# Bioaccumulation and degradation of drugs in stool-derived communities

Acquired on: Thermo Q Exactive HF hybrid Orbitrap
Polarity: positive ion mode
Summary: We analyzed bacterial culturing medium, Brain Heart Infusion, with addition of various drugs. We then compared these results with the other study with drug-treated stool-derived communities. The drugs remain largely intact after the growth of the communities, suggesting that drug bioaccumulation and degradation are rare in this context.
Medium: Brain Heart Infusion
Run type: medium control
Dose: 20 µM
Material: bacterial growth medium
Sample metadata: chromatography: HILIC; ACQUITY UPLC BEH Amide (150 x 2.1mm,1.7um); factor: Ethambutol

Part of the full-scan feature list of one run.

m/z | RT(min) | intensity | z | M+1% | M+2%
196.9567 | 0.54 | 3.6e6 | - | - | -
319.1862 | 0.54 | 2.3e6 | - | - | -
169.0608 | 0.54 | 2.0e6 | - | - | -
152.0343 | 0.54 | 1.9e6 | - | - | -
167.0815 | 0.54 | 1.8e6 | - | - | -
301.2123 | 0.54 | 1.8e6 | - | - | -
112.0759 | 0.54 | 1.8e6 | - | - | -
233.9883 | 0.54 | 1.1e6 | - | - | -
199.1442 | 0.54 | 1.1e6 | - | - | -
182.0812 | 0.54 | 8.6e5 | - | - | -
198.1125 | 0.54 | 8.0e5 | - | - | -
239.1491 | 0.54 | 6.1e5 | - | - | -
344.2276 | 0.54 | 4.4e5 | - | - | -
222.1124 | 0.54 | 4.1e5 | - | - | -
289.1574 | 0.54 | 3.5e5 | - | - | -
117.0059 | 0.55 | 4.2e6 | - | - | -
175.9827 | 0.55 | 2.8e6 | - | - | -
200.0919 | 0.55 | 5.9e5 | - | - | -
135.4995 | 0.56 | 4.2e6 | - | - | -
158.0635 | 0.56 | 2.1e6 | - | - | -
178.0896 | 0.56 | 4.4e6 | - | - | -
365.9028 | 0.56 | 2.4e6 | - | - | -
324.8766 | 0.56 | 1.6e6 | - | - | -
232.0639 | 0.56 | 1.2e6 | - | - | -
134.9564 | 0.57 | 2.4e6 | - | - | -
212.0918 | 0.57 | 1.6e6 | - | - | -
260.9561 | 0.57 | 2.4e6 | - | - | -
111.0556 | 0.57 | 1.7e6 | - | - | -
135.0553 | 0.57 | 1.4e6 | - | - | -
402.8903 | 0.58 | 4.7e6 | - | - | -
165.5012 | 0.58 | 3.6e6 | - | - | -
221.9731 | 0.58 | 2.6e6 | - | - | -
62.9904 | 0.59 | 3.3e6 | - | - | -
65.9941 | 0.59 | 2.6e6 | - | - | -
258.9616 | 0.59 | 2.1e6 | - | - | -
161.0268 | 0.59 | 2.6e6 | - | - | -
255.9630 | 0.59 | 2.4e6 | - | - | -
194.1540 | 0.59 | 1.8e6 | - | - | -
257.1431 | 0.60 | 4.5e6 | - | - | -
143.9901 | 0.60 | 2.3e6 | - | - | -
157.5882 | 0.60 | 1.9e6 | - | - | -
156.4850 | 0.60 | 1.9e6 | - | - | -
160.0306 | 0.60 | 1.0e6 | - | - | -
145.9857 | 0.60 | 4.7e6 | - | - | -
373.0074 | 0.60 | 3.8e6 | - | - | -
183.9948 | 0.60 | 2.6e6 | - | - | -
153.9931 | 0.60 | 2.3e6 | - | - | -
246.9313 | 0.60 | 1.6e6 | - | - | -
83.0166 | 0.61 | 2.3e6 | - | - | -
273.1809 | 0.61 | 2.0e6 | - | - | -
146.0601 | 0.62 | 4.3e6 | - | - | -
63.0070 | 0.62 | 3.1e6 | - | - | -
124.0758 | 0.62 | 4.5e6 | - | - | -
162.0774 | 0.62 | 3.1e6 | - | - | -
81.0040 | 0.62 | 2.8e6 | - | - | -
157.0484 | 0.62 | 2.5e6 | - | - | -
115.0504 | 0.62 | 2.3e6 | - | - | -
145.4882 | 0.62 | 1.3e6 | - | - | -
157.0461 | 0.63 | 3.7e6 | - | - | -
204.1230 | 0.63 | 2.1e6 | - | - | -
181.0971 | 0.64 | 2.6e6 | - | - | -
168.1019 | 0.65 | 1.7e6 | - | - | -
157.5881 | 0.65 | 1.5e6 | - | - | -
111.0636 | 0.65 | 2.8e6 | - | - | -
160.0969 | 0.65 | 2.1e6 | - | - | -
223.9684 | 0.65 | 1.3e6 | - | - | -
275.1600 | 0.66 | 1.1e6 | - | - | -
339.1375 | 0.67 | 3.7e6 | - | - | -
154.0863 | 0.67 | 4.2e6 | - | - | -
88.1125 | 0.67 | 3.8e6 | - | - | -
305.1707 | 0.67 | 3.6e6 | - | - | -
259.1654 | 0.67 | 1.8e6 | - | - | -
186.0761 | 0.67 | 1.7e6 | - | - | -
108.0446 | 0.67 | 1.6e6 | - | - | -
96.0480 | 0.67 | 1.6e6 | - | - | -
242.1944 | 0.67 | 1.6e6 | - | - | -
301.1183 | 0.67 | 1.4e6 | - | - | -
274.1837 | 0.67 | 1.2e6 | - | - | -
176.9507 | 0.67 | 9.3e5 | - | - | -
138.0914 | 0.68 | 4.0e6 | - | - | -
134.9564 | 0.68 | 1.8e6 | - | - | -
365.9028 | 0.68 | 1.7e6 | - | - | -
62.0145 | 0.68 | 1.0e6 | - | - | -
149.0710 | 0.69 | 3.5e6 | - | - | -
126.4943 | 0.69 | 1.6e6 | - | - | -
217.9771 | 0.69 | 2.4e6 | - | - | -
107.0705 | 0.69 | 1.1e6 | - | - | -
120.0657 | 0.69 | 8.1e5 | - | - | -
117.0059 | 0.70 | 2.7e6 | - | - | -
111.0205 | 0.70 | 9.3e5 | - | - | -
196.9566 | 0.71 | 3.4e6 | - | - | -
207.1856 | 0.71 | 2.8e6 | - | - | -
229.1547 | 0.71 | 1.8e6 | - | - | -
213.1023 | 0.71 | 1.6e6 | - | - | -
236.0951 | 0.71 | 1.5e6 | - | - | -
241.1699 | 0.71 | 1.4e6 | - | - | -
188.0917 | 0.71 | 1.3e6 | - | - | -
198.1126 | 0.71 | 1.3e6 | - | - | -
421.2438 | 0.71 | 1.2e6 | - | - | -
204.0867 | 0.71 | 1.2e6 | - | - | -
128.0707 | 0.71 | 2.4e6 | - | - | -
233.0955 | 0.71 | 7.1e5 | - | - | -
278.0145 | 0.71 | 5.6e5 | - | - | -
122.0966 | 0.72 | 3.1e6 | - | - | -
128.5138 | 0.72 | 2.5e6 | - | - | -
260.2051 | 0.72 | 1.8e6 | - | - | -
199.9753 | 0.72 | 1.2e6 | - | - | -
208.0970 | 0.72 | 1.1e6 | - | - | -
122.0602 | 0.72 | 6.1e5 | - | - | -
241.0269 | 0.72 | 4.7e5 | - | - | -
224.1393 | 0.72 | 4.4e5 | - | - | -
168.0631 | 0.73 | 2.6e6 | - | - | -
370.2336 | 0.73 | 1.4e6 | - | - | -
108.0007 | 0.73 | 7.2e5 | - | - | -
191.1391 | 0.73 | 4.7e5 | - | - | -
296.0693 | 0.73 | 3.7e5 | - | - | -
263.9988 | 0.73 | 1.4e6 | - | - | -
331.9151 | 0.73 | 1.1e6 | - | - | -
368.9024 | 0.73 | 8.4e5 | - | - | -
237.1234 | 0.73 | 7.7e5 | - | - | -
222.9720 | 0.73 | 7.2e5 | - | - | -
218.9756 | 0.73 | 6.2e5 | - | - | -
81.0309 | 0.73 | 5.4e5 | - | - | -
259.1284 | 0.73 | 4.5e5 | - | - | -
387.2028 | 0.73 | 4.1e5 | - | - | -
147.0917 | 0.73 | 3.5e5 | - | - | -
176.1182 | 0.73 | 3.4e5 | - | - | -
201.1234 | 0.74 | 1.2e6 | - | - | -
288.1342 | 0.74 | 7.5e5 | - | - | -
223.9884 | 0.74 | 6.8e5 | - | - | -
132.0656 | 0.74 | 6.3e5 | - | - | -
239.1390 | 0.74 | 6.0e5 | - | - | -
202.1074 | 0.74 | 4.2e5 | - | - | -
226.0120 | 0.74 | 4.1e5 | - | - | -
209.9439 | 0.74 | 3.9e5 | - | - | -
125.0791 | 0.74 | 3.3e5 | - | - | -
156.0655 | 0.75 | 4.0e6 | - | - | -
174.0761 | 0.75 | 2.1e6 | - | - | -
309.1558 | 0.75 | 1.2e6 | - | - | -
511.2552 | 0.75 | 1.1e6 | - | - | -
342.0747 | 0.75 | 9.3e5 | - | - | -
196.0581 | 0.75 | 6.8e5 | - | - | -
212.0917 | 0.75 | 5.7e5 | - | - | -
163.0866 | 0.75 | 5.6e5 | - | - | -
140.9958 | 0.75 | 4.5e5 | - | - | -
180.9418 | 0.75 | 3.9e5 | - | - | -
260.9758 | 0.75 | 3.6e5 | - | - | -
201.0693 | 0.75 | 3.3e5 | - | - | -
159.1129 | 0.75 | 1.3e6 | - | - | -
296.1352 | 0.75 | 8.4e5 | - | - | -
184.0968 | 0.75 | 7.4e5 | - | - | -
297.1446 | 0.75 | 3.3e5 | - | - | -
291.1342 | 0.76 | 7.4e5 | - | - | -
95.0607 | 0.76 | 6.1e5 | - | - | -
110.5219 | 0.76 | 4.8e5 | - | - | -
280.1809 | 0.76 | 3.6e5 | - | - | -
227.1542 | 0.77 | 3.9e6 | - | - | -
139.9879 | 0.77 | 1.2e6 | - | - | -
291.1550 | 0.77 | 1.2e6 | - | - | -
180.1019 | 0.77 | 1.1e6 | - | - | -
247.1078 | 0.77 | 1.1e6 | - | - | -
109.0763 | 0.77 | 6.0e5 | - | - | -
359.2653 | 0.77 | 5.7e5 | - | - | -
305.8993 | 0.77 | 4.4e5 | - | - | -
283.1654 | 0.77 | 4.1e5 | - | - | -
143.9592 | 0.77 | 4.0e5 | - | - | -
205.1700 | 0.77 | 4.2e6 | 1 | 16 | -
184.9856 | 0.77 | 3.1e6 | - | - | -
158.0812 | 0.77 | 2.4e6 | - | - | -
183.9890 | 0.77 | 1.2e6 | - | - | -
235.1077 | 0.77 | 7.4e5 | - | - | -
252.1230 | 0.77 | 7.3e5 | - | - | -
224.0116 | 0.77 | 6.7e5 | - | - | -
111.0555 | 0.77 | 4.8e5 | - | - | -
112.0759 | 0.77 | 4.3e5 | - | - | -
98.5123 | 0.78 | 2.7e6 | - | - | -
176.0917 | 0.78 | 2.5e6 | - | - | -
130.1591 | 0.78 | 6.3e5 | - | - | -
264.9829 | 0.78 | 3.7e5 | - | - | -
180.9898 | 0.79 | 1.6e6 | - | - | -
186.9810 | 0.79 | 1.3e6 | - | - | -
358.0566 | 0.79 | 9.6e5 | - | - | -
238.1074 | 0.79 | 8.0e5 | - | - | -
181.9883 | 0.79 | 6.2e5 | - | - | -
171.1128 | 0.79 | 4.9e5 | - | - | -
109.0226 | 0.79 | 4.3e5 | - | - | -
138.9953 | 0.79 | 2.6e6 | - | - | -
245.1860 | 0.79 | 2.5e6 | - | - | -
257.1860 | 0.79 | 2.5e6 | 1 | 17 | -
257.1496 | 0.79 | 2.3e6 | 1 | 12 | -
130.0864 | 0.79 | 2.0e6 | - | - | -
197.0921 | 0.79 | 2.0e6 | - | - | -
110.0651 | 0.79 | 1.9e6 | - | - | -
328.9154 | 0.79 | 1.8e6 | 1 | 15 | 15
159.9692 | 0.79 | 1.6e6 | - | - | -
317.0302 | 0.79 | 1.5e6 | - | - | -
261.1445 | 0.79 | 1.2e6 | - | - | -
441.2706 | 0.79 | 1.1e6 | 1 | 28 | -
336.1895 | 0.79 | 1.1e6 | - | - | -
321.0695 | 0.79 | 1.1e6 | - | - | -
287.8887 | 0.79 | 1.0e6 | - | - | -
210.1125 | 0.79 | 8.4e5 | - | - | -
425.9726 | 0.79 | 8.0e5 | - | - | -
234.1336 | 0.79 | 7.8e5 | - | - | -
327.1552 | 0.79 | 7.6e5 | - | - | -
194.1037 | 0.79 | 7.3e5 | - | - | -
396.2130 | 0.79 | 6.8e5 | - | - | -
335.0324 | 0.79 | 5.3e5 | - | - | -
269.1133 | 0.79 | 5.0e5 | - | - | -
287.1964 | 0.79 | 4.9e5 | - | - | -
274.2740 | 0.79 | 4.7e5 | - | - | -
252.1344 | 0.79 | 4.7e5 | - | - | -
455.2865 | 0.79 | 4.7e5 | - | - | -
285.1445 | 0.79 | 4.6e5 | - | - | -
339.1554 | 0.79 | 4.4e5 | - | - | -
169.9774 | 0.79 | 4.0e5 | - | - | -
175.1190 | 0.79 | 3.9e5 | - | - | -
178.0863 | 0.79 | 3.7e5 | - | - | -
167.1543 | 0.79 | 3.6e5 | - | - | -
319.1403 | 0.79 | 3.5e5 | - | - | -
273.0402 | 0.79 | 3.5e5 | - | - | -
478.1433 | 0.79 | 3.3e5 | - | - | -
237.1346 | 0.79 | 3.3e5 | - | - | -
197.1109 | 0.80 | 2.5e6 | - | - | -
168.1132 | 0.80 | 1.6e6 | - | - | -
116.1436 | 0.80 | 1.4e6 | - | - | -
200.1263 | 0.80 | 1.4e6 | - | - | -
97.9691 | 0.80 | 1.1e6 | - | - | -
493.2657 | 0.80 | 1.1e6 | - | - | -
211.1264 | 0.80 | 1.0e6 | - | - | -
200.9957 | 0.80 | 1.0e6 | - | - | -
423.1032 | 0.80 | 9.6e5 | - | - | -
255.1339 | 0.80 | 9.3e5 | - | - | -
236.0529 | 0.80 | 4.4e5 | - | - | -
270.0172 | 0.80 | 3.8e5 | - | - | -
287.1601 | 0.80 | 3.5e5 | - | - | -
185.0970 | 0.81 | 4.0e6 | 1 | 10 | -
90.0553 | 0.81 | 2.6e6 | - | - | -
437.1166 | 0.81 | 1.6e6 | 1 | 24 | -
252.1495 | 0.81 | 1.4e6 | 1 | 23 | -
280.0433 | 0.81 | 7.8e5 | - | - | -
89.5072 | 0.81 | 6.6e5 | - | - | -
200.0854 | 0.81 | 4.8e5 | - | - | -
464.1281 | 0.81 | 4.1e5 | - | - | -
86.0968 | 0.81 | 3.6e6 | - | - | -
245.1497 | 0.81 | 1.8e6 | - | - | -
271.1653 | 0.81 | 1.5e6 | - | - | -
266.1653 | 0.81 | 1.3e6 | - | - | -
340.0591 | 0.81 | 9.1e5 | - | - | -
279.1334 | 0.81 | 5.8e5 | - | - | -
192.0767 | 0.81 | 5.8e5 | - | - | -
536.1057 | 0.81 | 4.0e5 | - | - | -
268.1292 | 0.81 | 3.4e5 | - | - | -
60.0450 | 0.82 | 2.8e6 | - | - | -
152.0706 | 0.82 | 1.0e6 | - | - | -
328.1769 | 0.82 | 7.0e5 | - | - | -
267.1323 | 0.82 | 5.1e5 | - | - | -
147.1128 | 0.82 | 3.6e5 | - | - | -
303.1550 | 0.82 | 3.5e5 | - | - | -
387.0880 | 0.82 | 3.3e5 | - | - | -
277.1395 | 0.83 | 1.1e6 | - | - | -
113.0348 | 0.83 | 9.3e5 | - | - | -
187.1077 | 0.83 | 7.1e5 | - | - | -
129.0660 | 0.83 | 7.1e5 | - | - | -
294.0537 | 0.83 | 6.0e5 | - | - | -
299.0326 | 0.83 | 1.6e6 | - | - | -
113.9639 | 0.83 | 1.5e6 | - | - | -
172.0968 | 0.83 | 1.5e6 | - | - | -
192.0690 | 0.83 | 1.3e6 | - | - | -
480.1545 | 0.83 | 1.1e6 | - | - | -
143.0816 | 0.83 | 6.0e5 | - | - | -
366.2003 | 0.83 | 4.5e5 | - | - | -
153.1023 | 0.83 | 4.5e5 | - | - | -
179.0792 | 0.83 | 3.5e5 | - | - | -
344.2181 | 0.84 | 2.6e6 | 1 | 18 | -
115.0868 | 0.84 | 1.8e6 | - | - | -
466.1409 | 0.84 | 9.6e5 | 1 | 24 | -
326.0433 | 0.84 | 8.5e5 | - | - | -
255.1705 | 0.84 | 5.2e5 | - | - | -
301.0962 | 0.84 | 4.5e5 | - | - | -
252.0845 | 0.84 | 3.9e5 | - | - | -
254.1500 | 0.85 | 7.7e5 | - | - | -
280.0376 | 0.85 | 6.9e5 | - | - | -
285.0168 | 0.85 | 1.2e6 | - | - | -
239.1026 | 0.85 | 4.9e5 | - | - | -
139.9633 | 0.85 | 4.8e5 | - | - | -
110.5220 | 0.85 | 4.6e5 | - | - | -
360.0675 | 0.85 | 4.3e5 | - | - | -
579.1433 | 0.85 | 4.2e5 | - | - | -
114.0552 | 0.86 | 2.5e6 | 1 | 10 | -
323.0801 | 0.86 | 1.8e6 | - | - | -
328.0591 | 0.86 | 1.4e6 | - | - | -
268.1656 | 0.86 | 1.3e6 | - | - | -
509.1811 | 0.86 | 1.2e6 | 1 | 27 | -
398.0217 | 0.86 | 1.2e6 | - | - | -
477.2437 | 0.86 | 1.1e6 | - | - | -
266.0903 | 0.86 | 1.0e6 | - | - | -
141.1023 | 0.86 | 7.8e5 | - | - | -
284.1005 | 0.86 | 6.0e5 | - | - | -
337.1397 | 0.86 | 5.3e5 | - | - | -
288.1918 | 0.86 | 4.6e5 | - | - | -
241.1183 | 0.86 | 4.4e5 | - | - | -
305.1132 | 0.86 | 4.4e5 | - | - | -
136.0618 | 0.87 | 4.6e6 | 1 | 6 | -
88.1125 | 0.87 | 4.5e6 | - | - | -
99.0556 | 0.87 | 3.2e6 | 1 | 6 | -
170.0812 | 0.87 | 1.8e6 | - | - | -
257.1649 | 0.87 | 1.4e6 | 1 | 17 | -
259.2017 | 0.87 | 1.1e6 | - | - | -
245.0942 | 0.87 | 1.1e6 | - | - | -
74.5233 | 0.87 | 1.0e6 | - | - | -
455.2615 | 0.87 | 8.5e5 | 1 | 38 | -
209.1285 | 0.87 | 8.1e5 | - | - | -
74.5247 | 0.87 | 6.5e5 | - | - | -
113.1076 | 0.87 | 6.4e5 | - | - | -
369.0855 | 0.87 | 5.7e5 | - | - | -
223.1805 | 0.87 | 5.5e5 | - | - | -
246.1892 | 0.87 | 3.9e5 | - | - | -
524.1804 | 0.88 | 1.1e6 | - | - | -
481.1384 | 0.88 | 5.7e5 | - | - | -
324.0935 | 0.88 | 3.4e5 | - | - | -
467.2867 | 0.88 | 3.6e5 | - | - | -
594.1423 | 0.88 | 3.3e5 | - | - | -
61.0402 | 0.89 | 2.4e6 | - | - | -
470.2614 | 0.89 | 1.5e6 | - | - | -
177.1386 | 0.89 | 9.8e5 | - | - | -
233.1032 | 0.89 | 8.7e5 | - | - | -
539.2396 | 0.89 | 6.9e5 | 1 | 30 | -
274.1186 | 0.89 | 6.9e5 | - | - | -
127.0503 | 0.89 | 6.4e5 | - | - | -
469.2772 | 0.89 | 5.8e5 | 1 | 36 | -
224.1029 | 0.89 | 3.4e5 | - | - | -
491.2589 | 0.90 | 6.0e5 | - | - | -
171.0764 | 0.90 | 4.3e5 | - | - | -
114.0552 | 0.90 | 3.4e6 | - | - | -
131.0816 | 0.90 | 2.0e6 | - | - | -
375.0672 | 0.90 | 6.1e5 | - | - | -
525.1832 | 0.90 | 4.0e5 | - | - | -
523.1962 | 0.90 | 3.5e5 | - | - | -
243.1485 | 0.91 | 3.8e6 | - | - | -
183.0951 | 0.91 | 3.0e6 | - | - | -
338.0798 | 0.91 | 2.6e6 | 1 | 16 | -
74.0970 | 0.92 | 4.7e6 | - | - | -
261.1269 | 0.92 | 3.8e6 | 1 | 12 | 25
238.1338 | 0.92 | 1.8e6 | - | - | -
105.0702 | 0.92 | 9.0e5 | - | - | -
379.1061 | 0.92 | 6.5e5 | - | - | -
538.1960 | 0.92 | 6.2e5 | - | - | -
539.1797 | 0.92 | 5.8e5 | - | - | -
333.9307 | 0.92 | 3.8e5 | - | - | -
160.9645 | 0.92 | 3.5e5 | - | - | -
282.1197 | 0.92 | 1.9e6 | 1 | 13 | -
209.1649 | 0.92 | 1.6e6 | 1 | 15 | -
249.1346 | 0.92 | 1.2e6 | - | - | -
238.1186 | 0.92 | 9.2e5 | - | - | -
215.0697 | 0.92 | 7.8e5 | - | - | -
163.0866 | 0.92 | 6.9e5 | - | - | -
144.0809 | 0.92 | 5.1e5 | - | - | -
266.0515 | 0.92 | 5.0e5 | - | - | -
487.2584 | 0.92 | 4.4e5 | - | - | -
216.0768 | 0.92 | 4.2e5 | - | - | -
153.0632 | 0.92 | 3.5e5 | - | - | -
199.0870 | 0.93 | 6.6e5 | - | - | -
383.1011 | 0.93 | 3.7e5 | - | - | -
204.0867 | 0.94 | 3.7e6 | 1 | 12 | -
201.9910 | 0.94 | 1.2e6 | - | - | -
193.0878 | 0.94 | 5.0e5 | - | - | -
164.0705 | 0.94 | 4.8e5 | - | - | -
516.1638 | 0.94 | 4.5e5 | - | - | -
197.1285 | 0.94 | 2.6e6 | - | - | -
210.1144 | 0.94 | 1.4e6 | - | - | -
192.0878 | 0.94 | 7.5e5 | - | - | -
79.0350 | 0.94 | 7.4e5 | - | - | -
265.1177 | 0.94 | 5.3e5 | - | - | -
200.1394 | 0.94 | 5.0e5 | - | - | -
331.9151 | 0.94 | 3.8e5 | - | - | -
313.1758 | 0.94 | 3.8e5 | - | - | -
116.0708 | 0.95 | 3.1e6 | - | - | -
294.1182 | 0.95 | 2.8e6 | - | - | -
342.0748 | 0.95 | 8.8e5 | - | - | -
285.0168 | 0.95 | 7.4e5 | - | - | -
223.1441 | 0.95 | 5.1e5 | - | - | -
209.1179 | 0.95 | 3.7e5 | - | - | -
182.0812 | 0.96 | 2.5e6 | 1 | 11 | -
283.1088 | 0.96 | 6.2e5 | - | - | -
175.1230 | 0.96 | 6.1e5 | - | - | -
337.0956 | 0.96 | 4.7e5 | - | - | -
315.0636 | 0.96 | 1.1e6 | - | - | -
156.1747 | 0.96 | 3.5e5 | - | - | -
280.0378 | 0.96 | 3.3e5 | - | - | -
204.1231 | 0.97 | 4.1e6 | 1 | 14 | -
226.0685 | 0.97 | 1.9e6 | - | - | -
158.1176 | 0.97 | 1.1e6 | - | - | -
202.1074 | 0.97 | 9.8e5 | - | - | -
515.1801 | 0.97 | 8.1e5 | 1 | 32 | -
483.2425 | 0.97 | 5.3e5 | - | - | -
493.1481 | 0.97 | 4.9e5 | - | - | -
162.0761 | 0.97 | 4.8e5 | - | - | -
295.1214 | 0.97 | 3.5e5 | - | - | -
88.1124 | 0.98 | 4.7e6 | - | - | -
